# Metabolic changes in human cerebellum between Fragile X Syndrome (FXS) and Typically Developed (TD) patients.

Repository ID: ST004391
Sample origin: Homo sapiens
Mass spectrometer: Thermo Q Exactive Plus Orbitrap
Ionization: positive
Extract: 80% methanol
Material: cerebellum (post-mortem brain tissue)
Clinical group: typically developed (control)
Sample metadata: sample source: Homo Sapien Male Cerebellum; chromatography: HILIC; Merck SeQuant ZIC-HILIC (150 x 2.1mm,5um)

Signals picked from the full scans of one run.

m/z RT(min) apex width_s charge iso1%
205.118 6.15 4.7e4 12 - -
250.927 6.15 3.6e4 60 - -
284.160 6.15 3.3e4 28 - -
219.027 6.15 2.8e4 19 - -
106.053 6.15 2.2e4 15 - -
98.060 6.15 2.2e4 20 - -
75.056 6.15 2.1e4 15 - -
144.927 6.17 9.3e4 35 - -
124.041 6.17 3.2e4 29 - -
201.976 6.17 3.0e4 41 - -
168.066 6.17 3.0e4 31 - -
373.995 6.17 2.4e4 16 - -
152.107 6.17 2.1e4 15 - -
224.112 6.17 1.9e4 20 - -
136.112 6.19 2.4e4 19 - -
112.100 6.19 2.2e4 50 - -
199.996 6.19 1.8e4 16 - -
88.073 6.22 4.5e4 67 - -
152.050 6.22 4.1e4 6 - -
87.056 6.22 2.2e4 7 - -
164.136 6.22 2.0e4 29 - -
191.103 6.24 1.2e5 21 - -
124.087 6.24 4.6e4 37 - -
256.916 6.24 4.1e4 29 - -
156.042 6.24 3.9e4 32 - -
117.066 6.24 2.4e4 64 - -
230.175 6.24 2.3e4 20 - -
150.113 6.24 2.3e4 26 - -
227.086 6.24 2.2e4 7 - -
197.114 6.27 1.6e5 12 - -
246.145 6.27 3.7e4 18 - -
240.157 6.27 2.7e4 7 - -
135.030 6.27 2.6e4 6 - -
107.967 6.27 2.5e4 51 - -
278.898 6.27 2.4e4 25 - -
153.091 6.27 2.2e4 19 - -
119.086 6.29 1.3e5 51 - -
153.054 6.29 9.8e4 12 - -
247.092 6.29 4.2e4 12 - -
120.066 6.29 3.3e4 115 - -
